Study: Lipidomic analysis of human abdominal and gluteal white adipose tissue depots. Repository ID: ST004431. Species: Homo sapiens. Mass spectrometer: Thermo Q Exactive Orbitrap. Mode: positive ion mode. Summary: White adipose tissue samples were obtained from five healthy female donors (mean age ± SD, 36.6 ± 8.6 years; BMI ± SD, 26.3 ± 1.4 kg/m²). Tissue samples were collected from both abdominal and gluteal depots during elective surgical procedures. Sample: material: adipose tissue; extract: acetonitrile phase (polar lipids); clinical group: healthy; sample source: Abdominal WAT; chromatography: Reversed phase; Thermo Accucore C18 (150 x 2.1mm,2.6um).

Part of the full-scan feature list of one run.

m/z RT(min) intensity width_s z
725.4703 15.23 7.3e4 290 -
696.5788 15.23 4.8e4 24 -
619.5289 15.28 2.2e5 13 -
657.5869 15.28 1.3e5 81 -
532.8830 15.32 5.1e4 56 -
688.5232 15.32 4.8e4 19 -
281.2118 15.32 4.8e4 19 -
483.6479 15.37 1.3e5 342 -
648.6304 15.37 1.1e5 24 -
527.4052 15.37 5.8e4 134 -
713.5710 15.41 1.0e5 19 -
371.1021 15.41 5.3e4 21 -
746.5667 15.41 4.6e4 27 -
708.6150 15.46 1.2e5 24 -
682.6001 15.55 2.8e5 54 -
537.5727 15.55 2.0e5 11 -
687.5548 15.55 1.3e5 16 -
637.9715 15.55 5.2e4 16 -
374.0639 15.55 4.9e4 38 -
330.0091 15.64 6.3e4 73 -
773.6260 15.68 7.2e4 19 -
464.8954 15.68 7.1e4 704 -
280.2357 15.68 5.3e4 32 -
342.2642 15.68 4.8e4 22 -
656.5837 15.72 2.9e5 86 -
577.5198 15.72 5.6e4 67 -
648.6309 15.77 2.1e5 11 -
622.6149 15.77 1.4e5 13 -
692.6569 15.77 1.0e5 11 -
284.9620 15.77 4.9e4 22 -
644.5969 15.82 1.2e5 11 -
905.6696 15.82 1.1e5 22 1
298.2462 15.82 7.1e4 1030 -
505.3914 15.82 6.0e4 54 -
319.2251 15.82 5.2e4 94 -
484.3164 15.86 6.1e4 27 -
812.6997 15.90 9.8e4 21 -
908.7917 15.90 7.3e4 19 -
904.7622 15.90 6.0e4 40 -
270.3161 15.90 5.9e4 29 -
474.9416 15.90 5.5e4 24 -
272.2226 15.90 4.8e4 16 -
345.2643 15.90 4.7e4 16 -
255.1961 15.95 6.0e4 83 -
341.2689 15.95 5.6e4 62 -
325.2378 15.95 5.2e4 86 -
457.2740 16.00 5.6e4 29 -
615.9587 16.04 5.1e4 51 -
829.7180 16.13 2.1e5 45 1
453.3990 16.13 4.8e4 29 -
880.7611 16.17 7.6e4 323 -
616.0513 16.17 6.4e4 91 -
374.0639 16.17 5.4e4 56 -
296.2309 16.22 5.7e4 182 -
402.3585 16.22 5.4e4 27 -
638.5734 16.22 4.9e4 51 -
483.3426 16.31 4.9e4 35 -
685.6181 16.35 7.9e4 51 -
837.7368 16.35 5.3e4 35 -
479.1076 16.35 5.1e4 40 -
484.3165 16.44 6.7e4 21 -
615.9589 16.44 4.9e4 19 -
684.6148 16.48 1.6e5 48 -
689.5705 16.48 1.1e5 35 -
526.3624 16.48 6.6e4 101 -
541.4515 16.48 5.3e4 85 -
736.6466 16.53 1.1e5 24 1
372.0667 16.53 5.2e4 91 -
576.5370 16.53 4.1e4 27 -
715.5864 16.57 1.2e5 37 -
741.6028 16.57 1.1e5 24 -
326.2330 16.57 5.0e4 27 -
453.1669 16.57 4.9e4 21 -
295.2126 16.57 4.8e4 35 -
562.8189 16.57 4.7e4 19 -
710.6308 16.62 1.9e5 40 1
647.5599 16.62 1.6e5 11 -
896.7974 16.62 4.8e4 24 -
365.2783 16.66 5.5e4 64 -
761.2217 16.66 5.0e4 64 -
358.1511 16.70 6.9e4 722 -
698.6295 16.75 6.7e4 32 -
281.2117 16.75 5.6e4 61 -
505.3912 16.75 5.5e4 27 -
518.4069 16.75 5.5e4 51 -
575.8486 16.75 4.5e4 35 -
796.7395 16.80 5.2e4 72 -
699.7976 16.80 5.1e4 59 -
665.4618 16.84 6.4e4 160 -
360.1509 16.84 5.4e4 56 -
888.7670 16.84 5.2e4 40 -
904.7621 16.84 4.6e4 16 -
642.5337 16.84 4.5e4 30 -
567.8934 16.88 5.5e4 59 -
267.1587 16.88 5.2e4 94 -
356.9103 16.88 5.1e4 53 -
341.2691 16.88 4.6e4 43 -
565.6038 16.93 2.0e5 13 -
425.1354 16.93 1.5e5 914 -
532.8829 16.93 5.2e4 19 -
356.3893 16.98 6.0e4 88 -
726.6251 16.98 5.6e4 24 -
650.6464 17.02 1.3e5 11 -
672.6281 17.02 1.2e5 11 -
724.6466 17.02 5.6e4 24 -
427.2465 17.02 5.6e4 40 -
453.1670 17.02 5.2e4 16 -
855.8305 17.02 4.5e4 21 -
737.5753 17.06 1.6e5 11 -
732.6187 17.06 1.5e5 11 -
317.8860 17.06 5.1e4 16 -
623.3052 17.11 6.7e4 237 -
557.4460 17.11 6.2e4 107 -
744.6547 17.20 8.9e4 11 -
479.1077 17.24 5.1e4 27 -
637.9717 17.24 4.9e4 32 -
538.3993 17.24 4.7e4 21 -
333.3353 17.29 4.5e4 27 -
845.8015 17.29 4.5e4 27 -
521.6585 17.33 5.4e4 35 -
638.5734 17.33 4.9e4 59 -
558.5106 17.33 4.6e4 37 -
908.7924 17.37 6.0e4 85 -
326.2330 17.37 5.6e4 69 -
295.2128 17.37 4.5e4 16 -
371.3275 17.42 5.9e4 125 -
522.3859 17.42 5.9e4 120 -
392.2655 17.42 5.0e4 16 -
743.6176 17.46 1.7e5 29 1
328.2572 17.46 5.9e4 40 -
255.1961 17.46 4.9e4 32 -
738.6618 17.51 2.1e5 29 1
578.3750 17.51 8.9e4 197 -
270.3161 17.51 5.8e4 69 -
363.2939 17.51 5.5e4 80 -
374.0638 17.51 5.4e4 37 -
790.6934 17.55 1.6e5 35 1
795.6492 17.55 1.3e5 35 -
610.5420 17.55 6.0e4 88 -
319.2253 17.55 5.3e4 48 -
895.7403 17.55 5.1e4 29 -
615.9583 17.55 5.0e4 35 -
833.2429 17.55 4.8e4 16 -
614.5735 17.55 4.8e4 24 -
712.6460 17.60 2.2e5 24 1
717.6018 17.60 1.8e5 24 1
261.0930 17.60 6.1e4 348 -
470.3335 17.60 5.0e4 24 -
764.6775 17.64 2.9e5 27 1
769.6331 17.64 2.3e5 27 1
821.6648 17.64 1.0e5 24 -
616.0515 17.68 6.0e4 43 -
372.1669 17.68 5.8e4 200 -
696.5788 17.68 5.7e4 48 -
575.1262 17.68 5.4e4 48 -
532.8829 17.68 5.3e4 82 -
878.7454 17.77 9.7e4 386 -
497.4254 17.77 6.1e4 192 -
479.1073 17.77 4.6e4 16 -
726.6250 17.82 6.8e4 713 -
272.2225 17.82 5.4e4 29 -
296.2308 17.86 6.4e4 35 -
541.4514 17.86 5.8e4 56 -
396.9076 17.86 5.5e4 40 -
325.2009 17.86 5.0e4 64 -
842.7259 17.91 6.2e4 11 -
753.6803 17.91 5.7e4 27 -
833.2425 17.91 5.5e4 37 -
789.6212 17.91 5.0e4 19 -
614.5736 17.91 4.5e4 27 -
757.6334 17.95 1.1e5 32 -
522.3863 17.95 6.1e4 13 -
907.7810 17.95 5.3e4 29 -
504.3915 17.95 4.5e4 21 -
894.8097 17.99 5.5e4 72 -
263.1647 17.99 5.3e4 27 -
894.7571 18.04 6.5e4 16 -
638.5733 18.04 5.6e4 19 -
407.2839 18.04 5.4e4 35 -
369.2640 18.04 5.2e4 43 -
761.2223 18.08 4.3e4 19 -
392.2656 18.13 6.1e4 27 -
575.8486 18.13 4.7e4 35 -
267.2324 18.13 4.6e4 13 -
726.6620 18.17 7.7e4 37 -
731.6174 18.17 6.1e4 32 -
818.7818 18.17 5.4e4 13 -
679.3676 18.17 4.4e4 27 -
752.6776 18.22 1.1e5 43 -
415.1067 18.22 5.6e4 122 -
758.6365 18.22 5.4e4 19 -
372.0666 18.22 4.9e4 27 -
374.0637 18.22 4.7e4 21 -
619.3530 18.22 4.7e4 13 -
507.1391 18.26 8.2e4 850 -
255.9785 18.26 5.5e4 61 -
762.8209 18.26 5.3e4 19 -
896.7982 18.26 4.8e4 61 -
904.7611 18.26 4.7e4 21 -
688.5233 18.26 4.6e4 13 -
778.6934 18.30 1.3e5 32 1
783.6497 18.30 1.1e5 35 -
427.2462 18.30 5.9e4 48 -
252.0507 18.35 5.6e4 163 -
365.2783 18.35 5.1e4 27 -
804.7094 18.39 8.0e4 21 -
429.8443 18.48 5.5e4 90 -
359.2054 18.48 5.5e4 82 -
479.1073 18.48 5.3e4 24 -
289.1781 18.48 4.7e4 24 -
699.7975 18.48 4.5e4 43 -
255.1960 18.53 5.7e4 53 -
295.2126 18.53 5.1e4 48 -
453.1667 18.53 5.0e4 19 -
906.7762 18.57 7.9e4 253 -
306.2431 18.57 6.0e4 61 -
855.8304 18.57 5.5e4 27 -
845.8016 18.57 4.9e4 48 -
294.2411 18.57 4.4e4 19 -
771.6486 18.61 4.7e5 27 1
839.6543 18.61 9.9e4 16 -
787.6224 18.61 7.2e4 13 -
400.8283 18.61 5.0e4 43 -
371.8853 18.61 4.9e4 77 -
483.3426 18.66 7.4e4 53 -
615.4566 18.66 6.3e4 21 -
407.2839 18.66 4.8e4 53 -
813.6390 18.70 1.0e5 27 -
341.2690 18.70 5.6e4 125 -
795.7262 18.70 5.5e4 19 -
922.7711 18.70 4.7e4 19 -
844.7409 18.75 3.7e5 32 1
740.6775 18.75 3.5e5 19 1
745.6330 18.75 2.8e5 24 1
849.6961 18.75 2.8e5 35 1
865.6696 18.75 7.5e4 13 -
470.3336 18.75 5.2e4 45 -
907.7807 18.75 4.4e4 48 -
326.2331 18.79 6.1e4 77 -
696.5787 18.84 6.2e4 21 -
372.0666 18.84 5.2e4 21 -
761.2218 18.84 4.6e4 35 -
446.3487 18.88 7.0e4 224 -
267.2324 18.88 5.8e4 56 -
896.7703 18.92 3.6e5 19 1
901.7275 18.92 3.2e5 21 1
917.7009 18.92 7.8e4 13 -
439.3160 18.92 6.1e4 43 -
427.2464 18.92 5.5e4 50 -
833.2436 18.92 5.3e4 32 -
371.1019 18.97 6.8e4 125 -
280.2357 18.97 6.2e4 237 -
894.8106 18.97 6.1e4 21 -
687.2033 18.97 5.6e4 122 -
754.6928 19.01 1.7e5 40 1
852.7315 19.01 4.8e4 19 -
870.7575 19.06 3.6e5 13 1
875.7121 19.06 2.9e5 19 1
615.4569 19.06 6.8e4 51 -
908.7924 19.06 5.5e4 98 -
845.8008 19.06 5.0e4 29 -
522.3858 19.10 5.9e4 72 -
582.8633 19.15 5.1e4 16 -
879.8209 19.15 5.0e4 24 -
1142.3707 19.19 3.0e5 13 1
571.4294 19.23 7.3e4 48 -
459.3030 19.23 6.5e4 48 -
688.5225 19.23 5.0e4 13 -
710.6298 19.23 4.8e4 13 -
359.8595 19.23 4.7e4 21 -
665.4623 19.28 5.9e4 29 -
615.5799 19.28 5.4e4 19 -
319.2251 19.28 5.1e4 72 -
642.5335 19.28 4.8e4 27 -
759.6487 19.32 1.6e5 16 1
837.6950 19.32 1.1e5 35 1
514.8766 19.32 8.7e4 725 -
858.7570 19.32 6.1e4 13 -
369.2644 19.32 5.8e4 19 -
483.9825 19.32 5.3e4 35 -
263.1648 19.32 4.8e4 21 -
780.7089 19.37 3.0e5 37 1
785.6645 19.37 2.5e5 37 1
832.7407 19.37 1.2e5 45 1
696.5790 19.37 5.9e4 32 -
481.2852 19.37 5.1e4 21 -
672.5265 19.37 4.5e4 16 -
806.7248 19.46 2.7e5 40 1
811.6808 19.46 2.4e5 37 1
325.2008 19.46 4.9e4 16 -
400.8285 19.46 4.7e4 37 -
927.7434 19.50 7.3e4 11 -
922.7890 19.50 6.8e4 13 -
396.9077 19.54 6.3e4 21 -
837.7381 19.54 5.6e4 72 -
270.3161 19.54 4.9e4 35 -
845.8012 19.59 5.0e4 21 -
687.2025 19.63 5.6e4 13 -
476.3306 19.68 6.1e4 141 -
867.6848 19.72 3.2e5 16 1
919.7160 19.72 2.7e5 16 1
683.6023 19.72 1.5e5 21 -
446.8888 19.72 1.1e5 866 -
721.5545 19.72 9.7e4 11 -
558.5106 19.72 6.4e4 80 -
383.3164 19.72 6.2e4 37 -
295.2126 19.72 5.4e4 48 -
333.3352 19.72 5.1e4 50 -
815.6545 19.77 1.9e5 21 1
926.8199 19.77 9.7e4 16 -
371.3274 19.77 6.7e4 264 -
709.5164 19.77 5.1e4 32 -
701.2556 19.81 6.1e4 35 -
752.7919 19.81 5.8e4 35 -
365.2783 19.81 5.3e4 69 -
359.2053 19.81 5.3e4 24 -
841.6691 19.85 2.2e5 32 1
439.1513 19.85 1.2e5 922 -
356.3892 19.85 5.2e4 53 -
893.6999 19.90 3.4e5 19 1
901.8031 19.90 1.1e5 24 -
762.8212 19.90 6.7e4 85 -
638.3101 19.90 4.8e4 21 -
296.2308 19.94 7.1e4 120 -
427.2462 19.94 6.1e4 29 -
894.8107 19.99 6.0e4 64 -
881.7644 19.99 5.7e4 40 -
659.4831 19.99 5.3e4 24 -
699.7977 19.99 4.5e4 19 -
615.5801 20.03 4.8e4 19 -
479.1072 20.08 5.9e4 35 -
886.7893 20.12 7.6e4 11 -
575.1265 20.12 5.2e4 43 -
783.7279 20.17 2.0e5 16 -
672.5261 20.17 5.5e4 29 -
293.1738 20.21 5.9e4 314 -
470.3335 20.21 5.4e4 82 -
342.2640 20.21 4.7e4 13 -
504.3211 20.21 4.6e4 16 -
638.3104 20.21 4.6e4 32 -
461.3284 20.25 5.8e4 32 -
808.7401 20.30 4.4e5 45 -
737.5559 20.30 4.0e5 16 1
813.6956 20.30 3.7e5 45 -
860.7717 20.30 2.8e5 16 1
732.6005 20.30 2.2e5 13 1
865.7267 20.30 2.1e5 19 1
880.7634 20.30 6.6e4 16 -
402.8252 20.30 6.3e4 27 -
281.2117 20.30 5.6e4 74 -
372.1669 20.34 5.6e4 24 -
400.8284 20.34 5.0e4 29 -
929.7593 20.39 1.1e5 13 1
578.3748 20.39 7.6e4 21 -
408.9193 20.39 6.3e4 85 -
532.8827 20.39 5.8e4 29 -
834.7560 20.43 3.1e5 43 1
839.7119 20.43 2.6e5 40 1
924.8041 20.43 1.1e5 24 1
782.7246 20.48 3.6e5 19 -
787.6799 20.52 3.2e5 16 1
809.7436 20.52 2.4e5 45 -
814.6991 20.52 2.0e5 43 -
261.0927 20.61 6.1e4 51 -
328.2571 20.61 5.8e4 29 -
488.9569 20.61 5.0e4 19 -
928.8340 20.65 1.9e5 13 1
439.3159 20.65 5.7e4 24 -
665.4620 20.70 5.8e4 118 -
687.2025 20.74 5.6e4 24 -
326.2330 20.74 5.6e4 53 -
282.2796 20.74 5.5e4 43 -
701.2560 20.74 5.3e4 64 -
852.7311 20.74 5.2e4 21 -
532.4400 20.74 4.7e4 64 -
672.5264 20.79 5.7e4 21 -
903.8179 20.83 3.2e5 21 1
926.8165 20.83 1.5e5 21 1
385.1790 20.83 1.1e5 949 -
931.7742 20.83 8.9e4 16 1
637.4698 20.83 6.0e4 24 -
549.4884 20.83 5.8e4 29 -
601.4712 20.83 5.1e4 19 -
964.7858 20.83 4.9e4 45 -
843.6845 20.87 3.9e5 16 1
769.5275 20.87 2.6e5 16 1
764.5730 20.87 1.2e5 13 -
356.2892 20.87 6.7e4 484 -
710.6296 20.87 5.1e4 19 -
730.5851 20.96 4.4e5 16 1
713.5574 20.96 1.6e5 16 -
894.8094 20.96 6.8e4 56 -
365.2780 20.96 6.0e4 69 -
251.1638 20.96 5.9e4 112 -
648.4637 20.96 5.8e4 106 -
416.3546 20.96 4.9e4 21 -
855.8298 21.01 6.3e4 146 -
541.4514 21.01 6.0e4 259 -
341.2689 21.01 5.6e4 35 -
421.8893 21.01 5.4e4 99 -
